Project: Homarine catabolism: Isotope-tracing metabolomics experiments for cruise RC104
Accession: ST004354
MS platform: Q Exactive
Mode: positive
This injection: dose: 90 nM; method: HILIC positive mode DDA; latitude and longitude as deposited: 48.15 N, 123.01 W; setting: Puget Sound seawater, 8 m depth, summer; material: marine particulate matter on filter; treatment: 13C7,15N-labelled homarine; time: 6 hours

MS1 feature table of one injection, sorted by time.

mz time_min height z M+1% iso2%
396.969 23.12 1.4e4 - - -
434.929 23.12 1.0e4 - - -
167.013 23.12 1.0e4 - - -
98.989 23.12 8.5e3 - - -
517.891 23.12 8.5e3 - - -
200.005 23.12 8.1e3 - - -
182.031 23.14 5.5e4 - - -
328.977 23.14 3.9e4 - - -
142.048 23.14 1.0e4 - - -
90.111 23.14 6.7e3 - - -
368.957 23.14 6.2e3 - - -
314.997 23.16 2.4e4 - - -
314.000 23.16 2.3e4 - - -
241.019 23.16 2.2e4 - - -
99.041 23.16 1.8e4 - - -
151.035 23.16 1.7e4 - - -
144.052 23.16 1.2e4 - - -
270.011 23.16 7.7e3 - - -
495.883 23.16 6.4e3 - - -
237.987 23.19 5.3e4 - - -
225.020 23.19 4.3e4 - - -
259.020 23.19 2.1e4 - - -
144.043 23.19 1.8e4 - - -
496.917 23.19 1.2e4 - - -
233.122 23.19 7.9e3 - - -
148.943 23.19 7.7e3 - - -
256.987 23.19 7.5e3 - - -
117.981 23.19 6.6e3 - - -
191.957 23.19 6.4e3 - - -
102.128 23.21 6.2e4 - - -
171.959 23.21 5.6e4 - - -
199.041 23.21 5.4e4 - - -
158.015 23.21 5.1e4 - - -
203.993 23.21 3.6e4 - - -
284.988 23.21 3.3e4 - - -
179.997 23.21 2.8e4 - - -
190.956 23.21 2.5e4 - - -
102.013 23.21 2.3e4 - - -
240.022 23.21 1.7e4 - - -
271.008 23.21 1.3e4 - - -
